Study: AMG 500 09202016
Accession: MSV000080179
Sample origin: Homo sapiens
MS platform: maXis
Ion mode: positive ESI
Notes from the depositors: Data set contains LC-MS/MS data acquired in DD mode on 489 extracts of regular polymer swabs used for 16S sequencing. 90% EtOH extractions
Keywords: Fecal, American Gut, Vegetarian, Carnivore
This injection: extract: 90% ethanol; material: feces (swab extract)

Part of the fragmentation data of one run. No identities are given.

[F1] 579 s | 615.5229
```
MZ=98.103 abundance=10
MZ=117.072 abundance=4
MZ=216.978 abundance=5
MZ=222.993 abundance=6
MZ=227.201 abundance=100
MZ=228.208 abundance=15
MZ=255.201 abundance=5
MZ=255.234 abundance=46
MZ=256.239 abundance=6
MZ=283.261 abundance=66
MZ=284.263 abundance=19
MZ=285.278 abundance=7
MZ=311.305 abundance=5
MZ=403.143 abundance=6
MZ=480.343 abundance=6
MZ=583.568 abundance=5
MZ=596.472 abundance=4
MZ=600.474 abundance=5
MZ=613.346 abundance=13
MZ=613.545 abundance=11
```

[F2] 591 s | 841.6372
```
MZ=227.201 abundance=1
MZ=255.235 abundance=1
MZ=256.229 abundance=1
MZ=283.260 abundance=2
MZ=311.293 abundance=1
MZ=585.388 abundance=1
MZ=837.678 abundance=26
MZ=838.682 abundance=23
MZ=839.683 abundance=8
MZ=841.635 abundance=100
```

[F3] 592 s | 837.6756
```
MZ=214.147 abundance=1
MZ=227.200 abundance=16
MZ=253.256 abundance=2
MZ=255.233 abundance=36
MZ=256.231 abundance=7
MZ=257.229 abundance=2
MZ=278.235 abundance=1
MZ=278.947 abundance=2
MZ=283.262 abundance=29
MZ=284.266 abundance=5
MZ=311.294 abundance=22
MZ=312.298 abundance=10
MZ=313.299 abundance=4
MZ=345.303 abundance=2
MZ=401.262 abundance=2
MZ=559.379 abundance=2
MZ=586.395 abundance=2
MZ=613.437 abundance=3
MZ=641.480 abundance=3
MZ=701.566 abundance=2
MZ=713.542 abundance=2
MZ=742.521 abundance=2
MZ=752.841 abundance=2
MZ=824.686 abundance=2
MZ=835.384 abundance=2
MZ=837.678 abundance=100
```

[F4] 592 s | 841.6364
```
MZ=227.200 abundance=1
MZ=256.234 abundance=1
MZ=283.260 abundance=1
MZ=284.270 abundance=1
MZ=311.298 abundance=1
MZ=613.419 abundance=1
MZ=641.458 abundance=1
MZ=837.679 abundance=14
MZ=838.681 abundance=8
MZ=839.686 abundance=3
MZ=841.635 abundance=100
```

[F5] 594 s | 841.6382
```
MZ=227.199 abundance=2
MZ=228.201 abundance=2
MZ=255.233 abundance=1
MZ=312.298 abundance=1
MZ=837.678 abundance=30
MZ=838.685 abundance=26
MZ=839.688 abundance=7
MZ=841.637 abundance=100
```

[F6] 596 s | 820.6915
```
MZ=85.103 abundance=3
MZ=109.065 abundance=2
MZ=124.055 abundance=2
MZ=125.132 abundance=2
MZ=133.082 abundance=2
MZ=165.166 abundance=2
MZ=176.988 abundance=2
MZ=183.039 abundance=2
MZ=227.201 abundance=16
MZ=234.009 abundance=3
MZ=255.233 abundance=23
MZ=256.232 abundance=4
MZ=283.264 abundance=16
MZ=284.266 abundance=5
MZ=296.684 abundance=2
MZ=309.236 abundance=2
MZ=309.284 abundance=4
MZ=311.296 abundance=38
MZ=312.298 abundance=9
MZ=313.299 abundance=3
MZ=344.284 abundance=2
MZ=348.246 abundance=3
MZ=359.268 abundance=1
MZ=367.313 abundance=2
MZ=392.278 abundance=2
MZ=402.262 abundance=2
MZ=431.426 abundance=2
MZ=450.106 abundance=2
MZ=497.341 abundance=2
MZ=793.629 abundance=1
MZ=802.419 abundance=2
MZ=814.852 abundance=2
MZ=817.653 abundance=2
MZ=818.699 abundance=5
MZ=818.863 abundance=2
MZ=820.690 abundance=100
```

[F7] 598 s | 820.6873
```
MZ=117.093 abundance=2
MZ=147.117 abundance=2
MZ=227.203 abundance=14
MZ=228.205 abundance=6
MZ=253.230 abundance=2
MZ=255.233 abundance=48
MZ=256.234 abundance=12
MZ=257.239 abundance=2
MZ=283.263 abundance=13
MZ=284.268 abundance=2
MZ=285.268 abundance=2
MZ=309.280 abundance=35
MZ=310.283 abundance=6
MZ=311.294 abundance=29
MZ=312.299 abundance=11
MZ=341.312 abundance=2
MZ=541.376 abundance=4
MZ=542.346 abundance=1
MZ=542.378 abundance=2
MZ=613.408 abundance=1
MZ=623.471 abundance=2
MZ=676.102 abundance=2
MZ=775.539 abundance=2
MZ=780.457 abundance=2
MZ=817.588 abundance=4
MZ=818.570 abundance=2
MZ=818.674 abundance=13
MZ=820.689 abundance=100
```

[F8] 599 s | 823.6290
```
MZ=227.196 abundance=1
MZ=255.231 abundance=3
MZ=256.235 abundance=1
MZ=283.260 abundance=1
MZ=309.279 abundance=2
MZ=310.277 abundance=1
MZ=311.295 abundance=2
MZ=541.366 abundance=1
MZ=819.681 abundance=2
MZ=820.687 abundance=6
MZ=821.695 abundance=4
MZ=823.627 abundance=100
```

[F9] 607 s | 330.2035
```
MZ=116.877 abundance=14
MZ=117.949 abundance=15
MZ=124.088 abundance=100
MZ=125.088 abundance=12
MZ=148.088 abundance=53
MZ=165.111 abundance=56
MZ=166.098 abundance=12
MZ=167.119 abundance=10
MZ=200.871 abundance=12
MZ=203.879 abundance=17
MZ=207.125 abundance=74
MZ=208.128 abundance=17
MZ=208.949 abundance=14
MZ=214.958 abundance=9
MZ=219.868 abundance=13
MZ=228.887 abundance=12
MZ=230.139 abundance=36
MZ=230.966 abundance=12
MZ=231.134 abundance=9
MZ=233.187 abundance=10
MZ=234.902 abundance=13
MZ=249.919 abundance=20
MZ=251.897 abundance=14
MZ=252.910 abundance=10
MZ=264.895 abundance=15
MZ=276.876 abundance=12
MZ=277.096 abundance=13
MZ=282.900 abundance=15
MZ=284.883 abundance=13
MZ=285.809 abundance=12
MZ=293.806 abundance=16
MZ=304.876 abundance=19
MZ=307.353 abundance=12
MZ=325.916 abundance=12
MZ=326.907 abundance=18
MZ=330.202 abundance=12
```

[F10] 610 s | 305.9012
```
MZ=116.879 abundance=12
MZ=116.980 abundance=20
MZ=118.866 abundance=11
MZ=156.869 abundance=18
MZ=164.895 abundance=13
MZ=168.893 abundance=26
MZ=169.884 abundance=19
MZ=180.891 abundance=16
MZ=183.124 abundance=18
MZ=197.876 abundance=16
MZ=199.867 abundance=21
MZ=215.898 abundance=20
MZ=218.888 abundance=15
MZ=220.883 abundance=19
MZ=222.878 abundance=18
MZ=222.908 abundance=11
MZ=226.887 abundance=12
MZ=228.879 abundance=20
MZ=230.868 abundance=15
MZ=232.868 abundance=19
MZ=240.879 abundance=18
MZ=252.891 abundance=17
MZ=255.880 abundance=20
MZ=258.889 abundance=100
MZ=260.884 abundance=63
MZ=269.928 abundance=11
MZ=276.890 abundance=26
MZ=278.894 abundance=17
MZ=280.992 abundance=14
MZ=282.889 abundance=38
MZ=283.898 abundance=12
MZ=284.892 abundance=18
MZ=285.021 abundance=13
MZ=288.875 abundance=16
MZ=301.377 abundance=11
MZ=302.825 abundance=11
```

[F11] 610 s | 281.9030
```
MZ=113.942 abundance=14
MZ=116.974 abundance=29
MZ=117.978 abundance=20
MZ=121.051 abundance=13
MZ=131.972 abundance=18
MZ=132.006 abundance=16
MZ=134.995 abundance=22
MZ=141.981 abundance=24
MZ=142.991 abundance=17
MZ=146.049 abundance=14
MZ=171.986 abundance=14
MZ=177.978 abundance=16
MZ=182.995 abundance=15
MZ=192.910 abundance=13
MZ=200.873 abundance=20
MZ=204.884 abundance=19
MZ=206.887 abundance=16
MZ=208.809 abundance=19
MZ=208.884 abundance=45
MZ=224.859 abundance=14
MZ=226.893 abundance=28
MZ=228.933 abundance=13
MZ=229.801 abundance=14
MZ=231.898 abundance=14
MZ=233.896 abundance=14
MZ=240.872 abundance=20
MZ=242.017 abundance=15
MZ=247.902 abundance=14
MZ=249.913 abundance=21
MZ=250.156 abundance=22
MZ=253.897 abundance=15
MZ=256.896 abundance=28
MZ=257.882 abundance=20
MZ=258.069 abundance=15
MZ=259.893 abundance=100
MZ=277.918 abundance=19
```

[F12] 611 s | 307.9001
```
MZ=84.080 abundance=19
MZ=118.872 abundance=18
MZ=120.867 abundance=14
MZ=136.954 abundance=13
MZ=143.997 abundance=13
MZ=163.077 abundance=12
MZ=190.876 abundance=18
MZ=204.888 abundance=16
MZ=208.866 abundance=16
MZ=217.959 abundance=15
MZ=220.895 abundance=13
MZ=225.878 abundance=15
MZ=226.894 abundance=16
MZ=238.914 abundance=22
MZ=240.893 abundance=15
MZ=244.904 abundance=21
MZ=250.944 abundance=14
MZ=254.891 abundance=25
MZ=255.876 abundance=13
MZ=258.886 abundance=15
MZ=259.004 abundance=12
MZ=259.888 abundance=21
MZ=260.883 abundance=100
MZ=261.877 abundance=17
MZ=262.883 abundance=21
MZ=268.866 abundance=25
MZ=273.896 abundance=18
MZ=274.899 abundance=13
MZ=278.905 abundance=21
MZ=282.881 abundance=79
MZ=283.885 abundance=45
MZ=284.885 abundance=83
MZ=285.881 abundance=21
MZ=286.879 abundance=46
MZ=301.891 abundance=21
MZ=307.904 abundance=15
```
